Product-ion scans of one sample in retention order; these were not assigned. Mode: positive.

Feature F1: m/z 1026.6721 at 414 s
100.1168 4
213.1972 9
255.1690 27
270.1831 6
270.2180 21
284.3319 10
340.2582 27
341.2625 8
368.2527 100
369.2563 21
390.2484 24
391.2524 7
439.3272 5
467.3215 90
468.3238 29
469.3246 5
503.3307 16
504.3386 4
524.3426 66
525.3466 22
526.3510 4
560.3525 20
561.3585 6
637.4272 14
638.4286 8
736.5301 6
1022.6577 13
1023.6671 6

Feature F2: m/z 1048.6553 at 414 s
146.9859 2
242.1127 2
284.3302 3
368.2554 4
369.2097 3
370.1972 2
468.2994 3
469.2554 2
524.3414 2
637.4192 2
758.5141 8
760.5355 2
847.5482 2
944.6494 13
945.6397 8
946.6514 3
962.6562 5
963.6420 3
990.6566 4
991.6550 3
1004.5759 3
1004.6655 44
1005.6654 25
1006.6838 6
1007.6742 3
1046.6045 2
1046.6703 8
1048.6562 100

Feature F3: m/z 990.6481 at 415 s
377.3172 1
597.1027 1
744.4984 7
745.5048 4
746.5081 1
930.6289 3
931.6304 1
932.6226 1
988.6329 2
990.6491 100

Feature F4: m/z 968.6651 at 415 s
213.1989 5
231.2089 7
255.1713 23
256.1701 7
270.2193 14
288.2254 6
327.2013 4
328.2453 4
340.2586 36
341.2602 8
346.2592 18
347.2617 4
355.2695 4
368.2528 100
369.2552 25
425.3087 5
453.3061 97
454.3093 23
455.3139 5
459.3415 8
510.3273 96
511.3286 31
512.3289 4
516.3617 6
613.3676 4
623.4132 24
624.4183 6
722.5173 8

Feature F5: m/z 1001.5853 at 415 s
256.1337 9
296.1961 23
355.1963 33
381.2474 37
384.2458 13
440.2480 69
441.2528 22
442.2625 12
483.3165 19
509.2985 16
540.3367 15
568.3084 9
612.4091 100
613.4106 47
626.4235 52
627.4349 10
653.4210 12
666.4150 15
667.3762 24
668.3757 11
809.4517 10
823.4739 21
849.4318 15
893.5266 25
894.5366 13
897.5846 13
907.5430 24
948.5029 14

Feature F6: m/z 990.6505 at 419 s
354.2429 1
355.1968 1
368.2454 1
440.2490 1
453.3051 1
510.3309 1
744.5008 6
745.5016 2
746.5063 1
930.6207 2
931.6375 1
988.6360 4
990.6510 100

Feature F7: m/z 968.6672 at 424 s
213.1976 7
255.1707 16
256.1708 5
270.2180 12
286.2385 3
328.2473 3
340.2582 26
341.2608 7
346.2577 16
347.2612 3
355.2690 3
368.2532 88
369.2559 21
453.3060 90
454.3094 24
455.3117 4
459.3428 8
467.3221 5
510.3284 100
511.3309 28
512.3365 4
516.3649 8
524.3438 3
595.4190 3
623.4139 32
624.4166 11
722.5207 9
723.5251 4

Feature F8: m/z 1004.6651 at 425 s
211.1457 1
215.1772 1
256.1272 1
270.1414 1
281.1414 1
296.1955 2
353.2180 1
355.1952 3
369.2116 2
381.2462 2
440.2492 2
454.2657 4
455.2654 1
509.3087 1
612.4072 1
626.4297 2
627.4250 1
667.3798 1
756.5059 1
758.5167 7
759.5148 3
760.5170 1
823.4673 1
907.5420 1
944.6459 3
945.6401 2
1002.6540 11
1004.6672 100

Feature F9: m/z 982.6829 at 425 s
118.1269 4
213.1971 7
255.1720 23
256.1703 4
270.1795 5
270.2173 16
288.2285 5
340.2575 28
341.2601 6
346.2595 17
366.2369 5
368.2533 100
369.2556 22
453.3062 45
454.3104 9
459.3449 7
467.3218 43
468.3242 12
510.3281 58
511.3316 11
516.3640 10
524.3438 43
525.3473 12
623.4139 18
624.4214 4
637.4286 8
722.5245 4
736.5353 4

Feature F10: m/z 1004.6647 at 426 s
211.1433 1
256.1319 1
270.1467 1
296.1935 1
355.2003 1
368.2548 1
369.2109 2
381.2472 2
440.2451 1
454.2671 2
467.3166 1
524.3512 1
612.4119 1
626.4160 1
667.3814 1
756.5028 2
757.5070 1
758.5165 6
759.5193 3
760.5179 1
907.5424 1
942.6281 1
944.6469 2
945.6435 1
1002.6515 29
1004.6665 100

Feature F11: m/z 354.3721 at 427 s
100.1181 6
296.3305 81
297.3353 17
338.3758 100
339.3786 8
352.3576 15
354.3692 11

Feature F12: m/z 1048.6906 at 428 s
368.2546 1
607.2592 1
758.5166 5
759.5198 2
944.6484 2
945.6567 1
1046.6719 1
1048.6910 100

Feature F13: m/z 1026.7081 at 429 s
213.1967 11
255.1700 19
256.1718 5
270.2169 30
271.2229 3
286.2354 7
340.2585 29
341.2592 6
368.2528 100
369.2553 25
390.2841 20
391.2858 4
438.3257 4
439.3306 7
454.2640 5
456.3448 5
467.3213 100
468.3252 27
503.3673 11
524.3446 69
525.3441 22
526.3491 4
560.3890 14
561.3930 7
637.4260 22
638.4302 11
736.5342 9
737.5330 4

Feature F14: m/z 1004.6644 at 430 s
355.1961 1
467.3208 1
730.4876 1
731.4909 1
756.5030 1
758.5149 4
759.5282 2
760.5299 1
944.6448 2
945.6475 1
1002.6519 12
1004.6664 100

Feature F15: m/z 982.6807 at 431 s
213.1976 8
231.2068 6
255.1705 20
270.1834 4
270.2177 16
271.2214 3
288.2278 5
340.2584 31
341.2625 6
346.2579 16
368.2535 100
369.2569 21
439.3250 5
453.3062 7
459.3419 8
467.3216 91
468.3253 23
469.3292 4
510.3273 9
516.3621 11
524.3427 74
525.3452 21
526.3489 3
623.4136 4
637.4264 18
638.4292 7
736.5323 10
737.5350 4

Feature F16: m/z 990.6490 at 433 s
255.1674 4
256.1707 3
270.2162 2
340.2619 3
341.2613 4
342.2637 2
368.2516 8
369.2596 8
370.2599 5
371.2665 4
377.3162 5
467.3228 2
468.3262 5
469.3265 6
470.3304 6
471.3274 2
524.3400 2
525.3449 4
526.3473 7
527.3469 4
528.3549 2
638.4368 2
639.4320 2
641.4353 2
744.4968 6
745.5015 3
988.6954 2
990.6484 100

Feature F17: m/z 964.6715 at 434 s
213.1973 6
231.2107 2
255.1704 24
256.1768 5
268.2262 6
270.1798 5
270.2181 7
328.2474 19
329.2513 5
340.2582 33
341.2607 5
368.2537 100
369.2564 20
370.2628 3
439.3295 3
441.3359 7
453.3083 8
467.3218 70
468.3262 17
469.3268 4
498.3558 4
510.3287 9
524.3446 56
525.3482 16
526.3518 4
637.4276 10
638.4410 3
736.5367 4

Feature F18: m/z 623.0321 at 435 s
211.1454 4
245.9378 3
269.9380 4
287.9472 5
289.9428 7
291.9380 5
311.9483 3
329.9563 4
331.9526 14
333.9505 5
351.9588 9
352.9453 3
353.9559 4
373.9616 6
393.9691 26
395.9676 4
411.9796 4
413.9748 13
415.9721 15
455.9879 22
457.9827 8
475.9940 25
477.9887 40
478.9903 5
540.0061 100
541.0086 12
558.0175 34
623.0330 91

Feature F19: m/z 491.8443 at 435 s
109.1054 8
125.1022 7
127.1128 13
128.1093 9
143.1202 29
156.1422 14
157.1327 8
167.0711 6
173.1351 49
174.1391 15
184.1347 32
185.0838 8
185.1330 15
185.1654 6
213.1945 16
255.1692 17
255.2132 7
270.2180 100
271.2233 19
327.2316 12
340.2610 9
341.2131 13
368.2519 21
369.2812 35
370.2843 12
449.3012 9
467.3203 9
482.3689 15

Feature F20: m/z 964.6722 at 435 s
213.1951 8
255.1445 7
255.1696 32
256.1285 12
256.1732 9
270.2186 21
328.2483 23
329.2596 6
340.2574 45
361.6837 6
368.2509 100
369.2179 16
369.2530 12
377.3185 7
453.3071 24
467.3236 51
468.2787 16
468.3225 15
469.2564 8
482.2898 10
508.3204 8
509.3398 6
510.3238 38
516.3615 6
524.3401 43
525.3359 15
553.3331 7
637.4310 16

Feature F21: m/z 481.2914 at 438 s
355.2224 65
356.2258 14
357.2308 3
373.2307 3
479.3170 1
481.2898 100

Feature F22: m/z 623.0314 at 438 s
287.9468 5
289.9419 6
329.9584 4
331.9525 11
351.9575 9
353.9578 5
373.9641 5
393.9712 23
413.9766 14
415.9725 13
455.9877 20
457.9822 5
475.9930 23
477.9890 37
478.9893 4
540.0065 99
541.0117 12
558.0174 32
623.0325 100

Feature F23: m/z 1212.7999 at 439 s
213.1959 5
255.1698 6
270.2174 13
286.2362 6
340.2581 13
368.2531 58
369.2558 14
439.3267 5
456.3428 5
467.3210 95
468.3243 28
469.3286 4
524.3431 100
525.3453 33
526.3485 6
576.3738 79
577.3762 26
578.3802 5
625.2662 7
637.4277 60
638.4301 26
639.4312 4
689.4582 19
690.4631 7
736.5355 16
737.5381 8
746.4791 42
747.4855 20

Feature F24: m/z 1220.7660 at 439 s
368.2534 3
369.2597 2
453.3059 2
510.3242 2
511.3360 2
524.3532 1
525.3526 2
526.3459 2
576.3741 3
577.3770 3
578.3832 1
623.4104 3
624.4133 3
625.2633 7
626.2651 4
627.2744 2
638.4332 2
744.5002 4
745.5004 1
746.4744 1
747.4802 2
1116.7412 3
1117.7603 2
1134.7687 1
1176.7783 17
1177.7838 10
1178.7799 3
1220.7675 100

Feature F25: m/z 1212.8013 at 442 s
213.1986 5
255.1702 6
270.2195 13
286.2370 7
340.2588 13
368.2535 63
369.2556 15
439.3253 5
467.3212 88
468.3243 24
469.3258 5
524.3439 100
525.3455 30
526.3500 6
558.3631 7
576.3731 62
577.3792 22
637.4269 59
638.4296 24
639.4324 5
689.4613 19
690.4641 6
728.4705 5
736.5389 11
737.5371 6
746.4802 37
747.4827 18
748.4901 4

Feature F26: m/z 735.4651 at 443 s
184.0748 35
207.1006 17
263.1248 25
333.2014 8
335.1440 14
335.2175 8
377.1922 10
379.2804 36
380.2837 11
423.2344 9
435.2334 13
445.2554 21
447.2348 100
448.2381 25
451.3159 8
461.2508 36
462.2548 11
463.2647 11
487.2678 12
519.2572 10
557.3475 10
573.3422 26
574.3431 9
575.3541 25
607.3465 41
608.3471 13
647.3755 14
735.4680 14

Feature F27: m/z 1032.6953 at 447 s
368.2523 1
524.3438 1
758.5137 6
759.5184 3
944.6422 2
945.6464 1
1030.6824 3
1032.6942 100

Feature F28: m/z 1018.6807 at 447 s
184.0778 1
341.2654 1
382.2684 1
538.3562 1
744.4978 2
745.5045 1
772.5325 4
773.5315 2
808.5887 1
841.5237 1
958.6525 1
1016.6625 2
1018.6797 100

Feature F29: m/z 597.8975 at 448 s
100.1169 12
123.1213 10
127.1163 14
133.1070 9
143.1211 18
151.1115 17
163.1113 9
184.1356 16
213.1969 21
231.2115 9
255.1735 35
267.1246 11
268.2318 19
270.1553 9
270.2180 100
271.2196 19
286.2362 10
312.2262 10
323.1862 9
340.2614 43
341.2604 8
368.2526 42
369.2577 15
369.2895 24
467.3206 19
482.3723 12
525.3432 8
553.4074 21

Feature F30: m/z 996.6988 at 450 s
213.1962 7
255.1703 20
256.1707 6
268.2266 3
270.2172 15
286.2375 5
340.2587 29
341.2617 7
355.2666 4
368.2523 87
369.2564 21
374.2888 16
375.2941 3
453.3063 91
454.3089 22
455.3105 4
467.3208 13
468.3242 4
487.3714 8
510.3269 100
511.3298 27
512.3330 5
524.3448 5
544.3948 6
623.4121 26
624.4125 9
722.5167 7
723.5250 4

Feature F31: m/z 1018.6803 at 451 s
744.4998 4
745.5013 2
772.5282 2
773.5393 1
930.6196 1
1018.6793 100

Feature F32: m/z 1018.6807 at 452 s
744.4993 2
745.5098 1
772.5321 3
773.5359 1
958.6657 1
1018.6838 100

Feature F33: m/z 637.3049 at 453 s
147.1201 13
189.1657 4
227.0476 3
239.0469 7
283.1096 2
295.1058 4
337.0229 52
338.0265 8
339.0337 2
393.0833 51
394.0849 8
449.1443 2
469.1125 11
470.1202 2
525.1787 47
526.1802 8
581.2412 100
582.2446 34
583.2499 7
637.3038 24

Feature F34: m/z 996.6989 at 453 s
213.1969 16
241.1549 13
255.1703 21
270.2180 40
326.2422 21
340.2620 22
346.2611 10
354.2412 63
354.2744 23
355.2391 21
368.2566 50
369.2590 17
374.2861 14
382.2702 100
383.2714 18
440.2502 10
453.3083 58
454.3058 13
467.3235 22
481.3412 71
482.3454 19
487.3776 11
510.3286 53
511.3346 14
524.3444 26
538.3571 54
539.3621 18
623.4140 18

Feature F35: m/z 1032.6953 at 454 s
368.2494 1
467.3200 1
593.2750 21
594.2786 6
595.2776 1
758.5148 5
759.5169 2
760.5173 1
944.6475 4
945.6505 2
1030.6820 4
1032.6969 100

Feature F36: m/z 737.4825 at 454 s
139.0409 16
184.0757 100
207.1037 18
211.0594 31
223.1320 36
253.1070 17
263.1264 30
277.1442 16
322.1347 16
323.1448 25
333.1989 19
335.1484 27
349.1624 17
405.2148 23
407.2431 24
421.2541 18
423.2336 64
435.2315 18
447.2415 28
448.2354 14
461.2556 20
559.3706 18
573.3372 28
577.3729 30
578.3736 27
591.3791 17
607.3474 29
737.4796 42

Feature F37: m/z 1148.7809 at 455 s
593.2778 1
594.2827 1
758.5155 2
759.5216 1
944.6362 1
945.6569 1
1146.7665 8
1148.7815 100

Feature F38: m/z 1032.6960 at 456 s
185.0971 1
216.1861 1
221.0824 1
256.1301 1
263.1234 1
281.1492 1
324.2210 1
341.2558 1
353.2189 1
368.2486 1
369.2110 1
440.2511 1
453.2958 1
468.3214 1
469.2758 1
524.3555 1
540.2554 1
593.2738 27
594.2806 7
595.2753 2
607.2504 1
610.5662 1
758.5143 4
759.5186 4
944.6525 3
945.6651 1
1030.6820 6
1032.6987 100

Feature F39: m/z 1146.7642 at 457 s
184.0779 2
270.2203 2
355.1927 2
368.2547 3
399.3201 1
454.2629 3
467.3250 2
468.3332 3
469.2913 1
488.3716 2
524.3417 4
525.3520 2
539.3221 2
553.3504 1
554.3455 1
590.5496 1
659.4656 1
668.3732 1
681.5783 1
747.4793 2
758.5155 6
759.5060 2
944.6516 2
947.5721 1
1032.6876 3
1033.6742 1
1144.7162 1
1146.7679 100

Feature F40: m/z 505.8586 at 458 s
100.1158 4
109.1062 4
118.1273 8
127.1161 18
128.1133 6
143.1209 24
151.1138 6
156.1389 9
157.1372 10
184.1344 39
185.1323 5
185.1670 6
213.1600 5
213.1968 13
255.1705 18
270.1824 7
270.2174 100
271.2203 14
284.1965 5
340.2577 10
341.2159 8
368.2560 23
369.2853 48
370.2914 6
467.3222 10
482.3695 20
483.3713 4
504.3297 7

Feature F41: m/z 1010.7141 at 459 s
213.1970 9
255.1702 20
268.2296 3
270.1822 5
270.2169 14
271.2233 4
286.2358 6
340.2578 35
341.2615 6
356.2795 3
368.2530 100
369.2578 24
374.2884 16
375.2908 4
439.3276 6
467.3218 99
468.3249 30
469.3312 3
487.3734 10
524.3432 87
525.3453 23
526.3506 5
544.3961 10
545.3986 4
637.4276 23
638.4316 9
736.5321 7
737.5378 3

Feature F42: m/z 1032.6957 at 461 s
184.0736 3
255.1718 1
340.2667 1
341.2659 1
368.2440 1
369.2576 1
374.2859 1
442.2630 1
453.3024 1
454.2654 1
467.3194 3
536.6172 1
572.4940 1
593.2780 3
594.2773 1
602.4443 1
638.4341 1
645.4265 1
730.4930 1
758.5180 6
759.5205 2
760.5101 1
942.5955 1
944.6683 1
945.6321 1
1029.6556 1
1030.6840 2
1032.6958 100

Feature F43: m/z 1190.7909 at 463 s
184.0699 1
270.1469 2
325.2411 1
384.2226 1
409.2785 2
467.3204 3
482.2948 5
483.2933 2
524.3505 1
525.3466 1
567.3500 5
568.3489 5
569.3425 2
570.3478 1
574.3799 1
581.3657 1
589.5363 1
605.5560 1
637.4203 1
638.4349 1
749.4948 1
758.5180 6
759.5250 3
808.5812 1
944.6568 1
945.6576 1
1188.7867 6
1190.7894 100

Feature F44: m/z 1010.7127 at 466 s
213.1984 10
255.1702 23
256.1736 5
270.2186 24
271.2221 5
286.2390 5
340.2604 31
341.2630 10
368.2545 100
369.2577 21
370.2592 3
374.2909 17
375.2945 3
439.3296 5
456.3415 4
467.3224 91
468.3266 22
469.3276 4
487.3756 9
524.3447 76
525.3488 21
526.3533 5
544.3986 10
545.3976 5
637.4305 19
638.4323 8
736.5330 11
737.5511 3

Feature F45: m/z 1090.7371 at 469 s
184.0730 2
275.2038 2
288.2224 1
440.2607 1
461.3127 1
468.3235 1
469.3249 2
470.3328 2
553.3323 1
565.2444 1
631.4128 6
632.4162 4
633.4255 2
646.4246 1
653.3651 1
666.6378 12
667.6526 6
668.6428 2
689.4428 2
702.4531 7
703.4539 3
744.4969 10
745.5083 6
790.5078 2
809.4517 1
823.4691 1
930.6182 2
1090.7363 100

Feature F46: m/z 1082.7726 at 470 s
213.1963 7
255.1697 13
270.2173 19
286.2354 8
340.2574 27
341.2621 5
368.2531 91
369.2571 17
428.3354 4
439.3263 5
446.3463 19
447.3495 5
456.3392 4
467.3214 100
468.3254 26
469.3310 5
524.3440 97
525.3466 26
526.3479 4
559.4305 10
560.4358 3
598.4407 4
616.4525 13
617.4547 5
637.4272 39
638.4322 15
736.5317 10
737.5334 4

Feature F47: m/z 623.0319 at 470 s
274.9315 4
289.9435 6
290.9286 5
291.9397 4
329.9592 4
331.9538 9
333.9488 5
349.9631 3
351.9589 9
353.9558 4
371.9666 3
373.9619 5
393.9702 20
395.9661 4
413.9761 13
415.9724 10
455.9882 24
457.9815 6
475.9912 22
477.9879 36
478.9894 4
540.0055 100
541.0089 10
558.0164 33
623.0312 94

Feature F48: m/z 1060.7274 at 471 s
255.1649 7
270.2207 6
317.2099 4
340.2570 6
341.2650 3
355.2075 3
368.2496 38
369.2571 6
384.2149 3
428.3366 9
439.3287 4
455.2488 4
467.3223 37
468.3225 6
524.3401 43
525.3433 4
541.4072 3
553.3395 3
637.4332 8
638.4328 3
758.5142 13
759.5042 4
944.6347 4
945.6380 4
1056.7004 3
1057.6847 3
1058.7240 14
1060.7269 100

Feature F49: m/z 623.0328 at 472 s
287.9484 4
289.9414 7
290.9278 4
329.9570 4
331.9531 10
333.9510 4
351.9593 9
353.9523 5
373.9642 4
393.9682 20
395.9656 4
413.9753 12
415.9711 14
455.9860 21
457.9830 6
475.9905 24
477.9866 36
478.9832 5
540.0048 100
541.0079 10
558.0163 36
623.0310 99

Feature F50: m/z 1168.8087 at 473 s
213.1957 8
255.1711 12
268.2284 5
270.2176 26
286.2402 11
340.2588 23
341.2608 6
368.2532 71
369.2577 15
438.3294 4
439.3305 9
456.3287 4
467.3232 94
468.3246 29
469.3326 6
514.3680 5
524.3467 100
525.3455 26
526.3491 8
532.3851 44
533.3885 11
637.4305 50
638.4318 12
645.4681 10
702.4908 22
703.4902 7
736.5336 11
737.5411 4

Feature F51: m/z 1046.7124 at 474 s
355.1878 1
368.2558 1
469.2629 1
510.3260 1
511.3264 1
592.6661 1
744.5005 5
745.5011 3
746.5063 1
772.5198 1
930.6234 1
1044.6821 1
1044.7335 1
1046.7147 100

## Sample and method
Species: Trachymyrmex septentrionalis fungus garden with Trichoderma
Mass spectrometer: impact
Extract: dichloromethane-methanol 2:1
Material: fungus garden
Treatment: Trichoderma sp. JKS1884
Data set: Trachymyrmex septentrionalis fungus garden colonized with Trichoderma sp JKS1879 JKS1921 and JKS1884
